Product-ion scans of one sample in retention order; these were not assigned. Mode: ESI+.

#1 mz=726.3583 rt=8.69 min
161.0595 = 10%, 230.0376 = 11%, 285.2415 = 23%, 353.2731 = 17%, 362.1871 = 10%, 429.2651 = 10%, 460.2157 = 11%, 519.9807 = 11%, 548.3979 = 10%, 593.2754 = 19%,
619.3756 = 12%, 641.4781 = 10%, 642.5120 = 12%, 660.5109 = 10%, 680.2994 = 13%, 723.4605 = 11%, 723.9086 = 12%, 726.3658 = 100%

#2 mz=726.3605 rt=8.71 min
133.1008 = 7%, 236.1637 = 7%, 256.1734 = 6%, 269.2473 = 6%, 285.2415 = 7%, 339.2922 = 6%, 428.2060 = 6%, 456.8747 = 5%, 562.4746 = 8%, 563.4533 = 9%,
564.4612 = 6%, 625.3638 = 6%, 659.1636 = 5%, 666.3386 = 6%, 688.3250 = 6%, 706.3268 = 7%, 723.3192 = 7%, 726.3638 = 100%

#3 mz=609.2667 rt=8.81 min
460.2225 = 4%, 471.1988 = 4%, 475.2088 = 3%, 477.2227 = 4%, 485.2318 = 5%, 487.2516 = 4%, 501.2209 = 4%, 504.2549 = 4%, 531.2352 = 5%, 549.2476 = 5%,
551.2579 = 4%, 559.2298 = 8%, 591.2603 = 6%, 606.3895 = 4%, 607.2593 = 6%, 607.3860 = 6%, 607.4727 = 5%, 609.2693 = 100%

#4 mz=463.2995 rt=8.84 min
158.9674 = 59%, 160.0785 = 67%, 222.2292 = 46%, 264.2350 = 46%, 270.3230 = 65%, 331.2420 = 54%, 336.2781 = 53%, 338.2482 = 58%, 353.3667 = 52%, 358.8465 = 57%,
376.8824 = 53%, 391.1807 = 47%, 402.1888 = 56%, 411.2077 = 47%, 414.7266 = 59%, 423.1612 = 57%, 460.7971 = 49%, 463.3045 = 100%

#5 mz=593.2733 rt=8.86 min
124.0076 = 5%, 137.0468 = 5%, 138.0552 = 5%, 175.1329 = 5%, 188.9139 = 5%, 339.2918 = 6%, 361.2366 = 5%, 363.1533 = 6%, 461.2311 = 11%, 494.4940 = 6%,
505.2280 = 9%, 506.2296 = 8%, 533.2523 = 35%, 564.2529 = 5%, 590.4464 = 7%, 590.5060 = 8%, 591.2673 = 6%, 593.2714 = 100%

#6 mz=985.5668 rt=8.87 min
169.1738 = 7%, 200.9505 = 7%, 226.9476 = 10%, 233.1848 = 7%, 265.9781 = 7%, 301.2115 = 7%, 410.9166 = 8%, 427.1065 = 7%, 481.2093 = 7%, 513.1990 = 7%,
533.2803 = 7%, 567.2770 = 9%, 658.2572 = 7%, 659.3580 = 12%, 719.8329 = 9%, 853.5168 = 9%, 970.7693 = 7%, 985.5693 = 100%

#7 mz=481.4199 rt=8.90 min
102.0907 = 4%, 133.9749 = 5%, 164.1076 = 5%, 170.1541 = 5%, 226.2380 = 4%, 227.0230 = 5%, 264.9442 = 4%, 296.7486 = 4%, 373.2709 = 10%, 381.3315 = 4%,
400.3470 = 4%, 455.3236 = 4%, 458.2503 = 4%, 461.2718 = 4%, 475.7639 = 4%, 479.3260 = 5%, 481.4227 = 100%

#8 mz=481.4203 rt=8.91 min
165.0906 = 2%, 203.0838 = 2%, 256.2659 = 2%, 288.9184 = 2%, 345.1465 = 2%, 370.1394 = 2%, 373.2658 = 3%, 398.2071 = 2%, 409.2003 = 2%, 421.1845 = 2%,
424.7945 = 2%, 427.2717 = 2%, 435.2405 = 2%, 439.3193 = 2%, 461.8060 = 2%, 475.2542 = 2%, 479.3065 = 2%, 481.4247 = 100%

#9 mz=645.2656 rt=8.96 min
301.2027 = 3%, 470.2488 = 3%, 510.2308 = 3%, 511.2405 = 4%, 533.2570 = 4%, 537.2261 = 34%, 538.2316 = 15%, 539.2303 = 3%, 555.2334 = 5%, 556.2369 = 3%,
571.2353 = 4%, 581.2114 = 11%, 601.2820 = 5%, 627.2549 = 4%, 628.2619 = 4%, 643.2056 = 3%, 643.5279 = 3%, 645.2679 = 100%

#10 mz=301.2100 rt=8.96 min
100.1214 = 6%, 103.0744 = 5%, 122.1074 = 6%, 131.1060 = 7%, 191.1833 = 5%, 195.2057 = 5%, 216.2001 = 5%, 240.2396 = 24%, 241.2437 = 11%, 257.2470 = 29%,
257.3209 = 6%, 258.2513 = 77%, 259.2557 = 11%, 271.2368 = 5%, 275.2567 = 7%, 276.2644 = 13%, 281.0796 = 6%, 301.2096 = 100%

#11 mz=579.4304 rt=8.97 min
198.0524 = 5%, 232.1951 = 5%, 301.1732 = 5%, 301.2110 = 100%, 301.2696 = 4%, 302.2113 = 16%, 303.2146 = 5%, 464.2515 = 4%, 477.2581 = 5%, 514.5059 = 6%,
545.5098 = 4%, 562.5192 = 9%, 563.5303 = 5%, 576.4265 = 5%, 576.4854 = 5%, 577.4266 = 5%, 577.4894 = 7%, 579.4350 = 83%

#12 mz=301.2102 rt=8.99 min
96.0901 = 1%, 100.0835 = 1%, 109.1091 = 2%, 153.1642 = 1%, 178.1646 = 2%, 188.1739 = 2%, 201.0833 = 1%, 239.2368 = 4%, 240.2383 = 7%, 257.2463 = 12%,
258.2504 = 23%, 259.2508 = 2%, 275.2552 = 3%, 276.2607 = 6%, 277.2613 = 2%, 287.1786 = 1%, 299.2771 = 2%, 301.2110 = 100%

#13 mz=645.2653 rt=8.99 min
301.2125 = 6%, 329.1718 = 4%, 341.3042 = 4%, 519.2366 = 4%, 533.2452 = 4%, 537.2233 = 17%, 538.2275 = 6%, 555.2268 = 6%, 557.2894 = 4%, 579.4285 = 4%,
581.2133 = 9%, 601.2792 = 7%, 625.4315 = 5%, 627.2589 = 5%, 641.4379 = 4%, 643.2402 = 7%, 643.4863 = 7%, 645.2700 = 100%

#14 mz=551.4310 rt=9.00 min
294.2302 = 51%, 295.1901 = 42%, 313.2032 = 60%, 331.2154 = 52%, 413.3431 = 33%, 413.8554 = 33%, 422.3445 = 39%, 434.2414 = 36%, 435.2512 = 47%, 449.2133 = 37%,
463.2126 = 64%, 478.2338 = 43%, 507.2700 = 100%, 508.2751 = 44%, 521.2576 = 52%, 533.2651 = 37%, 549.5026 = 46%, 551.4282 = 40%

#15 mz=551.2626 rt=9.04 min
295.1887 = 3%, 303.2326 = 2%, 313.2090 = 4%, 331.2158 = 3%, 413.3476 = 3%, 413.8494 = 3%, 414.3499 = 2%, 422.3523 = 2%, 435.2426 = 3%, 449.2034 = 2%,
463.2098 = 5%, 479.2399 = 2%, 507.2684 = 4%, 508.2727 = 2%, 521.2999 = 2%, 536.2597 = 2%, 549.2885 = 14%, 551.2654 = 100%

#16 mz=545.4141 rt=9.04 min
115.0741 = 4%, 131.0899 = 4%, 221.1859 = 4%, 261.1219 = 4%, 305.1451 = 5%, 394.2213 = 5%, 407.1853 = 4%, 461.2297 = 4%, 464.2811 = 4%, 474.2189 = 5%,
502.2701 = 4%, 521.2686 = 5%, 524.3238 = 4%, 542.3644 = 5%, 543.3052 = 12%, 543.4722 = 5%, 543.7513 = 4%, 545.4156 = 100%

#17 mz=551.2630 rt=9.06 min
209.2101 = 9%, 265.1379 = 9%, 413.8508 = 10%, 419.4654 = 10%, 435.2540 = 11%, 448.1733 = 11%, 461.1989 = 11%, 463.2033 = 15%, 464.2149 = 11%, 476.2188 = 22%,
503.2433 = 14%, 521.2451 = 12%, 522.2401 = 17%, 523.2495 = 10%, 548.2398 = 15%, 548.5229 = 12%, 549.2472 = 41%, 551.2631 = 100%

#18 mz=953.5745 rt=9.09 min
122.0627 = 14%, 135.0063 = 10%, 153.0901 = 12%, 158.9621 = 11%, 301.2090 = 10%, 313.2804 = 14%, 378.9928 = 12%, 385.2272 = 15%, 430.1681 = 10%, 466.5263 = 10%,
481.4276 = 11%, 659.3495 = 14%, 697.3452 = 11%, 698.3483 = 10%, 716.4299 = 10%, 847.4337 = 10%, 951.5646 = 13%, 953.5789 = 100%

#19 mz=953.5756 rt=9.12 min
127.0382 = 8%, 211.9456 = 9%, 306.1719 = 10%, 403.1953 = 8%, 421.1310 = 10%, 464.3244 = 9%, 475.0475 = 11%, 535.2684 = 11%, 539.2822 = 9%, 580.2723 = 9%,
635.4333 = 9%, 659.3400 = 11%, 716.2340 = 12%, 791.5323 = 14%, 950.5951 = 9%, 950.7457 = 9%, 951.5647 = 15%, 953.5796 = 100%

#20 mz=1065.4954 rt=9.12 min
533.2546 = 11%, 534.2606 = 8%, 535.2722 = 100%, 536.2742 = 24%, 537.2765 = 3%

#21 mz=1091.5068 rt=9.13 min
249.1879 = 4%, 533.2581 = 5%, 535.2706 = 29%, 536.2703 = 12%, 537.2689 = 6%, 539.2462 = 4%, 555.2188 = 4%, 555.2458 = 4%, 557.1647 = 4%, 557.2516 = 100%,
558.2567 = 42%, 559.2563 = 10%, 574.1915 = 4%, 577.1935 = 4%, 579.2345 = 4%, 652.7385 = 4%, 988.1495 = 4%, 1091.5186 = 6%

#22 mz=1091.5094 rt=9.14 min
299.0710 = 4%, 304.0862 = 4%, 323.1349 = 4%, 533.2570 = 6%, 535.2690 = 41%, 536.2756 = 8%, 536.3324 = 4%, 537.2759 = 5%, 537.3201 = 4%, 539.2419 = 5%,
553.2707 = 5%, 555.2285 = 5%, 557.2529 = 100%, 558.2535 = 40%, 559.2561 = 11%, 579.2246 = 5%, 685.1783 = 5%, 879.6024 = 6%

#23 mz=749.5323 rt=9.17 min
144.1022 = 10%, 147.1187 = 9%, 206.1127 = 11%, 223.1290 = 8%, 250.2603 = 9%, 269.1166 = 9%, 272.0336 = 9%, 279.1971 = 9%, 291.1519 = 9%, 321.2123 = 9%,
350.1710 = 10%, 507.4039 = 9%, 589.4869 = 19%, 590.4836 = 9%, 650.1674 = 8%, 709.3770 = 10%, 747.5623 = 13%, 749.5352 = 100%

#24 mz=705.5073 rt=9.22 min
223.1441 = 7%, 225.0898 = 7%, 226.9482 = 11%, 234.1525 = 8%, 281.2398 = 9%, 373.2631 = 9%, 382.2764 = 8%, 417.1582 = 9%, 424.3599 = 7%, 430.9208 = 10%,
431.9086 = 7%, 462.2511 = 7%, 476.7494 = 9%, 631.3212 = 8%, 677.8102 = 10%, 699.3641 = 8%, 703.5614 = 9%, 705.5088 = 100%

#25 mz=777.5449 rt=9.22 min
129.0630 = 10%, 211.1409 = 10%, 215.1771 = 9%, 255.2728 = 9%, 313.2774 = 17%, 429.2778 = 11%, 490.5725 = 10%, 497.3110 = 19%, 498.3104 = 19%, 521.3082 = 13%,
610.4428 = 9%, 614.4818 = 12%, 705.5043 = 10%, 725.1841 = 10%, 774.4295 = 9%, 774.5236 = 10%, 775.5380 = 14%, 777.5530 = 100%

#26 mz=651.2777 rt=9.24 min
368.6971 = 8%, 410.6993 = 7%, 505.2659 = 8%, 563.2168 = 13%, 564.2302 = 8%, 564.2715 = 26%, 565.2861 = 13%, 580.2379 = 11%, 584.8888 = 8%, 603.8414 = 9%,
605.4565 = 8%, 613.4258 = 7%, 616.8718 = 9%, 647.4313 = 7%, 648.4425 = 9%, 648.5317 = 14%, 649.5327 = 8%, 651.2819 = 100%

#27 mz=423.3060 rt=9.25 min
117.0662 = 9%, 180.9811 = 12%, 183.0406 = 11%, 191.1365 = 8%, 200.9536 = 8%, 226.9449 = 9%, 239.2292 = 11%, 288.9207 = 12%, 289.9240 = 8%, 313.2029 = 13%,
319.1256 = 11%, 325.0551 = 10%, 331.2239 = 11%, 342.7398 = 11%, 405.2841 = 11%, 421.2085 = 8%, 421.8010 = 9%, 423.3079 = 100%

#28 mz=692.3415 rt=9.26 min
420.8813 = 7%, 485.2279 = 6%, 491.2346 = 6%, 501.2303 = 17%, 502.2330 = 15%, 503.2382 = 6%, 533.2708 = 6%, 555.2002 = 8%, 588.3337 = 23%, 589.3334 = 6%,
605.3325 = 15%, 646.3399 = 6%, 674.3320 = 100%, 675.3368 = 57%, 676.3349 = 15%, 689.4813 = 6%, 690.5709 = 6%, 692.3440 = 71%

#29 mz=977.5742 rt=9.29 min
285.2363 = 7%, 437.1991 = 7%, 444.0047 = 6%, 491.4110 = 10%, 537.3066 = 6%, 659.3625 = 16%, 660.3633 = 17%, 721.3286 = 8%, 725.2171 = 6%, 727.9532 = 6%,
740.3675 = 7%, 763.3043 = 6%, 808.4271 = 6%, 815.5221 = 7%, 839.5171 = 6%, 973.8503 = 7%, 975.5639 = 51%, 977.5843 = 100%

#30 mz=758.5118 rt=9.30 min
171.1188 = 10%, 255.1745 = 9%, 256.1802 = 9%, 285.2497 = 9%, 314.2751 = 8%, 332.2902 = 8%, 337.2611 = 14%, 477.8155 = 10%, 492.7753 = 9%, 534.4362 = 8%,
536.2828 = 8%, 573.4611 = 9%, 576.5107 = 10%, 609.4260 = 10%, 623.5644 = 10%, 627.0732 = 8%, 742.3998 = 14%, 758.5192 = 100%

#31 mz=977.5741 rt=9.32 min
145.0643 = 7%, 158.9673 = 9%, 221.9384 = 9%, 226.9497 = 21%, 241.1693 = 8%, 249.1344 = 9%, 271.9877 = 8%, 415.1898 = 8%, 583.2579 = 7%, 617.7715 = 8%,
652.0411 = 7%, 659.3505 = 16%, 659.4216 = 8%, 719.3228 = 7%, 864.4784 = 9%, 942.5942 = 8%, 975.5584 = 44%, 977.5821 = 100%

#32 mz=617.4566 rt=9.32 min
229.1509 = 4%, 251.1175 = 7%, 302.2179 = 6%, 315.2334 = 5%, 361.2331 = 5%, 370.8863 = 5%, 382.1944 = 5%, 394.3597 = 6%, 449.1477 = 5%, 522.6163 = 4%,
536.6183 = 5%, 564.0285 = 7%, 614.5066 = 11%, 615.3522 = 10%, 615.4575 = 5%, 615.5115 = 17%, 615.8118 = 7%, 617.4608 = 100%

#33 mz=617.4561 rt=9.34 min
193.9642 = 5%, 279.1303 = 5%, 310.3121 = 5%, 314.2755 = 5%, 317.1335 = 5%, 369.9817 = 6%, 397.2735 = 6%, 403.7662 = 6%, 407.4085 = 5%, 429.3139 = 5%,
482.9265 = 5%, 493.2863 = 6%, 504.2296 = 5%, 523.3028 = 5%, 614.5064 = 17%, 615.4406 = 5%, 615.5236 = 7%, 617.4578 = 100%

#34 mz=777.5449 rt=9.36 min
179.1514 = 6%, 184.0813 = 6%, 263.1560 = 6%, 266.1989 = 7%, 283.2034 = 8%, 313.2712 = 18%, 314.2748 = 8%, 469.2780 = 13%, 497.3064 = 35%, 498.3177 = 7%,
521.3040 = 7%, 541.2919 = 6%, 571.4072 = 7%, 589.4651 = 7%, 591.5740 = 6%, 614.4860 = 9%, 775.5394 = 24%, 777.5508 = 100%

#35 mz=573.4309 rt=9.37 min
139.1495 = 6%, 252.2747 = 6%, 264.2667 = 8%, 265.2723 = 7%, 266.2762 = 8%, 283.0313 = 5%, 301.2156 = 5%, 313.2757 = 5%, 438.4015 = 5%, 534.5130 = 7%,
540.3221 = 5%, 552.5204 = 14%, 553.5356 = 7%, 570.5532 = 7%, 571.3656 = 5%, 571.4489 = 6%, 571.5266 = 12%, 573.4317 = 100%

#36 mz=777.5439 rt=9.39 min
180.7913 = 4%, 185.1335 = 4%, 313.2713 = 13%, 314.2809 = 6%, 315.0963 = 6%, 475.3213 = 6%, 476.3331 = 5%, 497.3083 = 31%, 521.3055 = 11%, 522.3060 = 5%,
615.5057 = 4%, 653.3945 = 4%, 693.4022 = 4%, 693.4465 = 5%, 733.4539 = 8%, 761.4766 = 4%, 775.5274 = 5%, 777.5494 = 100%

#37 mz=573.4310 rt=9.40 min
93.0727 = 4%, 264.2660 = 12%, 265.1841 = 5%, 293.1529 = 4%, 300.2908 = 4%, 314.3043 = 4%, 405.3008 = 4%, 431.7519 = 4%, 542.2405 = 4%, 552.5208 = 7%,
553.6924 = 4%, 554.4280 = 5%, 554.8499 = 4%, 570.5483 = 10%, 571.3991 = 7%, 571.5544 = 4%, 571.8512 = 6%, 573.4329 = 100%

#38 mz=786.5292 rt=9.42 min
163.1452 = 4%, 313.2767 = 4%, 448.2375 = 5%, 494.3356 = 5%, 514.8628 = 4%, 516.2986 = 4%, 565.0694 = 6%, 572.2314 = 4%, 572.4742 = 4%, 574.3125 = 4%,
610.5024 = 36%, 611.5040 = 11%, 612.5012 = 4%, 652.5058 = 9%, 653.5354 = 6%, 783.5921 = 4%, 784.5527 = 5%, 786.5349 = 100%

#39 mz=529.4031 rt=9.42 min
144.0856 = 6%, 149.1342 = 5%, 171.1134 = 5%, 237.1681 = 5%, 242.2495 = 8%, 243.2542 = 6%, 250.1441 = 6%, 251.1177 = 5%, 426.3754 = 5%, 446.2550 = 5%,
460.2292 = 5%, 460.2975 = 5%, 486.7579 = 6%, 508.5191 = 9%, 514.8425 = 6%, 526.5090 = 9%, 527.5234 = 5%, 529.4061 = 100%

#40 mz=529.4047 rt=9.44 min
96.0861 = 4%, 105.0661 = 4%, 159.1077 = 4%, 248.0234 = 3%, 254.2812 = 4%, 284.3062 = 4%, 372.3571 = 4%, 401.7453 = 4%, 410.3440 = 4%, 445.1954 = 4%,
485.0505 = 3%, 495.7741 = 4%, 508.5054 = 9%, 509.5095 = 7%, 510.5211 = 4%, 526.5193 = 5%, 527.5187 = 5%, 529.4072 = 100%

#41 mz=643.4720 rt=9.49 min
208.2153 = 9%, 298.1642 = 9%, 301.1702 = 8%, 310.1335 = 9%, 315.2261 = 8%, 356.9107 = 9%, 374.2282 = 8%, 409.2802 = 11%, 434.7169 = 10%, 435.7301 = 8%,
463.4278 = 13%, 470.4208 = 9%, 495.4373 = 8%, 508.2559 = 9%, 610.6729 = 9%, 641.1750 = 9%, 641.5036 = 18%, 643.4749 = 100%

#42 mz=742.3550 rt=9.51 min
226.9459 = 7%, 465.2202 = 8%, 485.2300 = 7%, 501.2249 = 8%, 502.2182 = 7%, 503.2425 = 8%, 563.4653 = 7%, 634.3136 = 21%, 635.3163 = 14%, 724.3455 = 100%,
725.2441 = 7%, 725.3489 = 41%, 726.3524 = 19%, 739.4771 = 8%, 740.3545 = 7%, 740.4269 = 7%, 740.5532 = 9%, 742.3585 = 38%

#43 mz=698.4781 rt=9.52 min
118.1236 = 10%, 158.9658 = 11%, 252.2349 = 9%, 272.1581 = 8%, 371.0851 = 12%, 423.2321 = 9%, 424.8980 = 10%, 444.2045 = 10%, 457.4144 = 9%, 488.2230 = 9%,
522.4500 = 34%, 523.4577 = 12%, 575.7826 = 10%, 601.3533 = 9%, 631.4497 = 9%, 635.5576 = 9%, 696.8593 = 9%, 698.4780 = 100%

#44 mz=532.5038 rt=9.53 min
250.1026 = 15%, 262.2227 = 14%, 433.2001 = 48%, 434.2449 = 14%, 435.2509 = 100%, 436.2535 = 41%, 447.2190 = 80%, 448.2245 = 33%, 448.2655 = 15%, 461.2301 = 30%,
462.2354 = 21%, 467.8813 = 14%, 491.1895 = 14%, 505.2596 = 28%, 506.2286 = 54%, 507.2701 = 98%, 508.2851 = 20%, 532.5003 = 16%

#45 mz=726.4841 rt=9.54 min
197.2129 = 12%, 365.2769 = 13%, 365.8705 = 12%, 394.3360 = 11%, 403.3869 = 14%, 565.2392 = 11%, 586.9216 = 10%, 590.5092 = 73%, 591.5109 = 36%, 624.3785 = 10%,
637.4695 = 14%, 642.5269 = 11%, 710.3333 = 11%, 721.9177 = 11%, 722.4793 = 11%, 722.5916 = 17%, 723.4791 = 11%, 726.4853 = 100%

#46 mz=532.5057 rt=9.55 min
255.1613 = 22%, 433.1990 = 43%, 434.2082 = 18%, 434.2457 = 33%, 435.2516 = 74%, 436.2542 = 28%, 447.2148 = 63%, 448.2274 = 33%, 461.2336 = 27%, 463.2888 = 18%,
474.2436 = 21%, 489.2605 = 17%, 490.2670 = 19%, 506.2300 = 46%, 507.2766 = 100%, 508.2799 = 50%, 517.2565 = 17%, 520.2424 = 25%

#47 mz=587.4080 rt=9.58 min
135.0806 = 71%, 188.1053 = 49%, 242.1813 = 52%, 277.1827 = 54%, 313.2734 = 91%, 326.2976 = 53%, 336.2582 = 63%, 447.3024 = 68%, 539.2962 = 73%, 539.4256 = 61%,
542.9399 = 68%, 543.4471 = 57%, 546.4330 = 54%, 568.4620 = 63%, 573.4698 = 64%, 584.4724 = 76%, 584.8553 = 53%, 585.4521 = 100%

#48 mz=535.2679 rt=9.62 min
433.2096 = 5%, 434.2012 = 4%, 434.2395 = 5%, 435.2518 = 12%, 436.2598 = 4%, 447.2220 = 16%, 448.2240 = 3%, 448.2555 = 3%, 461.2312 = 5%, 462.2249 = 3%,
478.2374 = 3%, 506.2291 = 5%, 507.2735 = 17%, 508.2778 = 6%, 509.2896 = 4%, 517.2600 = 4%, 533.2474 = 9%, 535.2690 = 100%

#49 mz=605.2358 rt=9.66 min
242.2125 = 10%, 308.3528 = 10%, 320.9063 = 10%, 446.2436 = 12%, 447.2534 = 17%, 461.2272 = 11%, 469.3219 = 10%, 474.2341 = 18%, 478.2339 = 11%, 479.2388 = 14%,
502.2379 = 14%, 503.2475 = 24%, 506.5579 = 10%, 519.2333 = 13%, 586.5211 = 10%, 602.4429 = 16%, 603.4106 = 21%, 605.2407 = 100%

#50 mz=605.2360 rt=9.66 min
125.1338 = 4%, 264.2668 = 4%, 404.9148 = 5%, 446.2466 = 5%, 461.2292 = 6%, 474.2467 = 8%, 478.2300 = 16%, 479.2357 = 9%, 487.2247 = 5%, 490.2314 = 6%,
501.2274 = 10%, 502.2323 = 23%, 503.2314 = 5%, 504.2039 = 6%, 528.3048 = 4%, 586.5070 = 6%, 603.4095 = 7%, 605.2386 = 100%

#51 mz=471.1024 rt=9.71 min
116.0517 = 4%, 128.1416 = 2%, 172.1161 = 13%, 173.1188 = 3%, 204.0850 = 2%, 268.0252 = 2%, 286.0362 = 2%, 288.0311 = 3%, 309.0516 = 2%, 395.1558 = 3%,
459.3326 = 2%, 467.5347 = 3%, 468.3113 = 2%, 468.4304 = 4%, 468.5405 = 4%, 469.4432 = 2%, 469.5353 = 2%, 471.1049 = 100%

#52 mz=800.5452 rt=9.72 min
226.9508 = 3%, 270.2574 = 3%, 289.0637 = 3%, 376.1021 = 3%, 535.2729 = 3%, 564.7377 = 3%, 574.3182 = 3%, 606.4826 = 5%, 624.5131 = 26%, 625.5200 = 11%,
626.5213 = 4%, 666.5269 = 4%, 667.5336 = 4%, 668.5403 = 3%, 673.4588 = 3%, 782.5421 = 5%, 798.5779 = 4%, 800.5496 = 100%

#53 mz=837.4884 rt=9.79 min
226.9494 = 19%, 349.1986 = 8%, 362.9191 = 5%, 390.2443 = 4%, 430.9134 = 5%, 498.8947 = 5%, 523.5998 = 4%, 549.2280 = 9%, 566.8869 = 5%, 581.2431 = 6%,
611.4690 = 7%, 661.4667 = 7%, 662.4678 = 6%, 702.8640 = 8%, 805.4567 = 4%, 822.5427 = 4%, 833.5740 = 5%, 837.4938 = 100%

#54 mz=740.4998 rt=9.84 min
171.0362 = 6%, 226.9530 = 3%, 235.1371 = 3%, 348.2491 = 3%, 391.3027 = 3%, 564.4550 = 5%, 574.4410 = 3%, 592.4581 = 5%, 593.4444 = 4%, 651.4932 = 14%,
652.4927 = 8%, 660.4943 = 4%, 705.4628 = 3%, 722.5290 = 3%, 723.4794 = 4%, 724.4903 = 3%, 738.6488 = 4%, 740.5045 = 100%

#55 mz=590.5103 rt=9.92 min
111.0361 = 9%, 111.1180 = 13%, 121.0618 = 9%, 209.0658 = 10%, 252.8861 = 10%, 263.2353 = 11%, 458.6916 = 14%, 511.3330 = 11%, 554.3549 = 16%, 572.4768 = 12%,
573.5202 = 10%, 580.8409 = 10%, 586.5269 = 12%, 587.4495 = 15%, 587.5009 = 13%, 588.4033 = 13%, 588.4871 = 18%, 590.5104 = 100%

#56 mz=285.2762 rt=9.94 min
103.0771 = 14%, 117.0925 = 8%, 121.0993 = 10%, 141.1146 = 11%, 143.1124 = 10%, 145.1232 = 9%, 157.1207 = 9%, 159.1397 = 9%, 171.1328 = 9%, 185.1523 = 16%,
187.1656 = 13%, 195.1718 = 11%, 215.1986 = 14%, 216.2059 = 13%, 241.1137 = 10%, 271.1120 = 8%, 283.2785 = 15%, 285.2783 = 100%

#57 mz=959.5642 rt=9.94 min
125.1385 = 5%, 158.9623 = 5%, 183.1106 = 5%, 226.9508 = 6%, 277.2253 = 6%, 313.2738 = 6%, 353.1122 = 5%, 362.9205 = 6%, 473.3396 = 6%, 592.5235 = 5%,
593.4201 = 5%, 681.3453 = 17%, 682.3553 = 14%, 797.5179 = 7%, 915.4512 = 12%, 955.6451 = 6%, 957.6044 = 6%, 959.5727 = 100%

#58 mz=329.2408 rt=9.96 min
149.0613 = 3%, 156.1792 = 3%, 168.1427 = 3%, 197.0621 = 3%, 234.2316 = 3%, 258.8661 = 3%, 267.2703 = 3%, 285.2794 = 8%, 286.2855 = 13%, 287.2835 = 4%,
290.0089 = 3%, 303.2967 = 6%, 310.2392 = 3%, 311.1549 = 3%, 311.1935 = 3%, 327.3307 = 5%, 327.3608 = 3%, 329.2438 = 100%

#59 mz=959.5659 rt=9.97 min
317.1874 = 4%, 321.2127 = 5%, 328.2424 = 5%, 405.1472 = 5%, 449.3675 = 4%, 462.2639 = 4%, 496.2935 = 4%, 520.2988 = 4%, 681.3438 = 17%, 682.3483 = 6%,
765.9838 = 4%, 797.5095 = 5%, 877.4604 = 5%, 915.4448 = 8%, 916.4618 = 5%, 956.6948 = 5%, 957.6133 = 9%, 959.5686 = 100%

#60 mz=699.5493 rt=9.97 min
135.0783 = 7%, 220.9358 = 6%, 269.1365 = 6%, 305.2011 = 6%, 344.6883 = 7%, 362.9254 = 10%, 397.3618 = 6%, 404.2552 = 7%, 420.2167 = 6%, 430.9107 = 8%,
544.2190 = 7%, 554.4789 = 6%, 616.6052 = 7%, 626.2704 = 7%, 638.3922 = 6%, 653.3898 = 6%, 696.4932 = 8%, 699.5527 = 100%

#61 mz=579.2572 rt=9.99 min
152.1291 = 5%, 226.9510 = 11%, 262.2526 = 6%, 278.2833 = 5%, 306.8891 = 10%, 378.8287 = 5%, 533.2236 = 13%, 544.5076 = 7%, 545.4985 = 5%, 551.2261 = 9%,
552.2312 = 5%, 562.5209 = 15%, 563.5355 = 5%, 576.3934 = 5%, 576.4976 = 8%, 576.8904 = 12%, 577.3817 = 11%, 579.2603 = 100%

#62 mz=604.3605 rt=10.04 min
226.9477 = 7%, 282.2690 = 7%, 447.2184 = 12%, 462.2363 = 8%, 475.2496 = 9%, 500.8539 = 7%, 502.2576 = 9%, 517.2682 = 11%, 562.3599 = 11%, 578.3901 = 7%,
583.5574 = 10%, 586.3585 = 7%, 593.7507 = 7%, 601.3064 = 7%, 601.4268 = 8%, 601.5307 = 8%, 602.5172 = 15%, 604.3637 = 100%

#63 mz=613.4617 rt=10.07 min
187.0775 = 9%, 279.2604 = 9%, 351.2819 = 7%, 403.2270 = 7%, 425.1471 = 7%, 430.7591 = 7%, 447.2769 = 7%, 462.1993 = 7%, 466.5312 = 7%, 532.9592 = 9%,
553.4525 = 7%, 578.5089 = 7%, 593.3813 = 7%, 598.4737 = 9%, 610.0047 = 8%, 611.4196 = 11%, 611.5126 = 10%, 613.4660 = 100%

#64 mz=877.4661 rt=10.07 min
156.0871 = 12%, 226.9476 = 14%, 262.2521 = 65%, 299.1256 = 12%, 471.1062 = 20%, 518.4885 = 12%, 583.2505 = 23%, 620.2277 = 14%, 621.2169 = 13%, 694.5136 = 17%,
695.5054 = 12%, 696.5223 = 14%, 811.5920 = 12%, 856.5819 = 16%, 858.5956 = 13%, 875.4554 = 13%, 875.5402 = 14%, 877.4697 = 100%

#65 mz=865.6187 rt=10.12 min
218.1417 = 9%, 226.9495 = 22%, 236.1514 = 9%, 239.2384 = 9%, 241.1972 = 9%, 344.2152 = 9%, 345.2203 = 9%, 439.2941 = 9%, 495.4511 = 9%, 533.3269 = 10%,
535.2085 = 9%, 592.5217 = 10%, 637.2004 = 9%, 660.4802 = 9%, 849.5935 = 12%, 862.4816 = 10%, 863.6324 = 13%, 865.6182 = 100%

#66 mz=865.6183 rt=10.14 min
137.0957 = 7%, 158.9651 = 7%, 226.9551 = 7%, 229.1627 = 6%, 237.1645 = 9%, 294.9369 = 6%, 320.8626 = 6%, 332.1730 = 7%, 356.2904 = 6%, 386.8578 = 6%,
477.2660 = 6%, 536.3456 = 6%, 575.3816 = 6%, 611.4598 = 8%, 734.5081 = 9%, 848.6310 = 6%, 862.4695 = 8%, 865.6207 = 100%

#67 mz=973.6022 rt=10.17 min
186.0498 = 4%, 226.9547 = 9%, 257.0711 = 5%, 346.0832 = 6%, 347.0920 = 6%, 363.0902 = 8%, 364.0963 = 5%, 463.1461 = 6%, 466.5315 = 7%, 547.2336 = 11%,
577.2006 = 7%, 585.3196 = 7%, 659.3645 = 6%, 662.3578 = 5%, 732.3766 = 5%, 909.5564 = 20%, 971.5110 = 5%, 973.6052 = 100%

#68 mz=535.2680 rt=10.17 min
137.1354 = 6%, 252.2676 = 9%, 264.2669 = 41%, 278.2879 = 8%, 435.2603 = 10%, 447.2139 = 17%, 477.7274 = 7%, 507.2334 = 7%, 507.2735 = 13%, 508.2698 = 8%,
518.5290 = 7%, 520.2617 = 7%, 520.5079 = 36%, 521.5123 = 14%, 532.3663 = 7%, 533.2444 = 13%, 533.4845 = 10%, 535.2703 = 100%

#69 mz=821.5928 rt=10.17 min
48.9675 = 4%, 147.0800 = 4%, 213.1583 = 5%, 226.9527 = 5%, 302.2039 = 4%, 322.8767 = 4%, 365.2767 = 5%, 532.3066 = 4%, 624.2688 = 5%, 661.5389 = 4%,
677.5140 = 4%, 721.5644 = 5%, 753.5409 = 6%, 806.6006 = 5%, 818.6146 = 11%, 819.4877 = 5%, 819.6136 = 8%, 821.5942 = 100%

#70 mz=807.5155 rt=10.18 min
125.0271 = 12%, 184.0759 = 12%, 263.1261 = 11%, 497.3191 = 12%, 498.3093 = 14%, 551.2788 = 16%, 569.3246 = 15%, 609.2967 = 11%, 670.4604 = 15%, 681.4332 = 13%,
721.4497 = 23%, 722.4626 = 14%, 738.4635 = 13%, 762.4832 = 16%, 804.5555 = 11%, 805.5359 = 23%, 805.5989 = 23%, 807.5192 = 100%

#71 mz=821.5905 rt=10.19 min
109.1029 = 4%, 162.1120 = 3%, 184.8978 = 4%, 250.1438 = 4%, 276.9271 = 4%, 299.1152 = 3%, 345.0243 = 4%, 398.2903 = 4%, 457.2362 = 4%, 474.3837 = 4%,
512.3702 = 4%, 522.3868 = 5%, 544.3363 = 4%, 579.4907 = 4%, 751.5338 = 4%, 754.5728 = 4%, 818.6097 = 4%, 821.5932 = 100%

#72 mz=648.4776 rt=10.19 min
158.9679 = 4%, 163.1094 = 4%, 204.1032 = 4%, 393.2419 = 5%, 407.2496 = 4%, 522.6026 = 5%, 549.4330 = 6%, 580.4896 = 4%, 580.5959 = 4%, 593.8662 = 5%,
610.3734 = 4%, 611.4852 = 4%, 644.5742 = 4%, 645.4538 = 5%, 645.5912 = 6%, 646.4611 = 7%, 646.5382 = 5%, 648.4819 = 100%

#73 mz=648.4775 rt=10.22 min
158.9670 = 9%, 211.1953 = 9%, 226.9503 = 19%, 263.1290 = 9%, 277.1353 = 9%, 370.1997 = 10%, 371.1577 = 9%, 388.8448 = 9%, 483.3724 = 9%, 524.9064 = 9%,
578.5063 = 15%, 627.5811 = 13%, 643.3785 = 10%, 645.5521 = 15%, 645.7939 = 9%, 646.5301 = 19%, 646.6172 = 12%, 648.4785 = 100%

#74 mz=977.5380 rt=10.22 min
226.9540 = 18%, 297.0460 = 9%, 466.5603 = 10%, 495.3034 = 17%, 504.5154 = 10%, 505.3511 = 12%, 508.6008 = 9%, 632.3225 = 13%, 660.3611 = 10%, 702.8687 = 12%,
838.8469 = 11%, 843.4622 = 12%, 909.5547 = 100%, 910.5550 = 65%, 911.5538 = 34%, 912.5614 = 9%, 973.6120 = 15%, 974.6832 = 12%

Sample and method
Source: Cyanobacteria
Instrument: maXis
Study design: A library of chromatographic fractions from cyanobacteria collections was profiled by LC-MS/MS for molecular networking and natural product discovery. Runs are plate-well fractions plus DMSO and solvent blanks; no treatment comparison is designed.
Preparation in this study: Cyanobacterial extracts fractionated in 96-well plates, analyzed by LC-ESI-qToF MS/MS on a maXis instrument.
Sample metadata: method: LC-ESI-qToF MS/MS, maXis
Study: Cyanobacteria
Repository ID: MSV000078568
